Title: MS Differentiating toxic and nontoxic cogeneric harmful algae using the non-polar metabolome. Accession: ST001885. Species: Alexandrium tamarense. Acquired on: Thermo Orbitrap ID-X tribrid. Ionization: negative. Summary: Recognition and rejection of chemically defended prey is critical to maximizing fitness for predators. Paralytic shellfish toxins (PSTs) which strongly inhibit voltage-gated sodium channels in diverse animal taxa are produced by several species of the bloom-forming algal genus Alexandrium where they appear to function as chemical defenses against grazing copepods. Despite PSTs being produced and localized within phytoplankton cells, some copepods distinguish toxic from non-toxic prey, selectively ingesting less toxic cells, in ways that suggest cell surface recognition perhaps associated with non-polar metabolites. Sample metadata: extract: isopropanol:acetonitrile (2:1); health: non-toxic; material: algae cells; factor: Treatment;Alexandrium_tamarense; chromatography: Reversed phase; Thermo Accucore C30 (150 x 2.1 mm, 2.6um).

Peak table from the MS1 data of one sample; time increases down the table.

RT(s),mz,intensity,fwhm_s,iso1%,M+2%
267,724.401,9.5e4,5,-,-
268,1039.596,2.1e5,6,65,-
268,231.932,9.6e4,6,-,-
268,1714.055,9.0e4,3,-,-
268,961.535,8.5e4,6,-,-
268,831.493,7.8e4,4,-,-
269,837.529,4.6e5,3,53,41
269,1337.026,2.7e5,3,101,53
269,688.425,2.5e5,4,50,-
269,847.444,2.3e5,2,-,-
269,706.436,1.5e5,3,52,-
269,689.511,1.4e5,7,61,-
269,1125.680,1.2e5,5,64,-
269,529.281,1.0e5,4,-,-
269,1522.059,9.7e4,3,-,-
269,729.517,9.3e4,2,-,-
269,866.525,8.2e4,3,-,-
269,977.497,8.2e4,4,-,-
269,1716.061,7.9e4,2,-,-
269,1548.075,4.4e5,3,91,59
269,1213.985,3.4e5,3,73,35
269,1074.780,2.8e5,2,66,-
269,909.509,2.5e5,4,48,-
269,765.483,2.5e5,3,-,-
269,1576.094,1.8e5,4,99,63
269,871.465,1.3e5,2,-,-
269,821.533,1.3e5,2,-,-
269,688.448,1.2e5,2,-,-
269,728.514,1.2e5,3,-,-
269,1570.057,1.1e5,3,133,-
269,864.548,8.9e4,5,-,-
269,1007.612,8.0e4,16,-,-
270,485.274,4.0e5,3,25,-
270,1080.634,2.6e5,3,69,-
270,923.555,1.9e5,3,54,-
270,947.554,1.5e5,3,55,-
270,1231.716,8.3e4,4,73,-
270,698.476,8.2e4,4,-,-
270,873.574,5.1e5,4,59,21
270,439.252,1.8e5,3,-,-
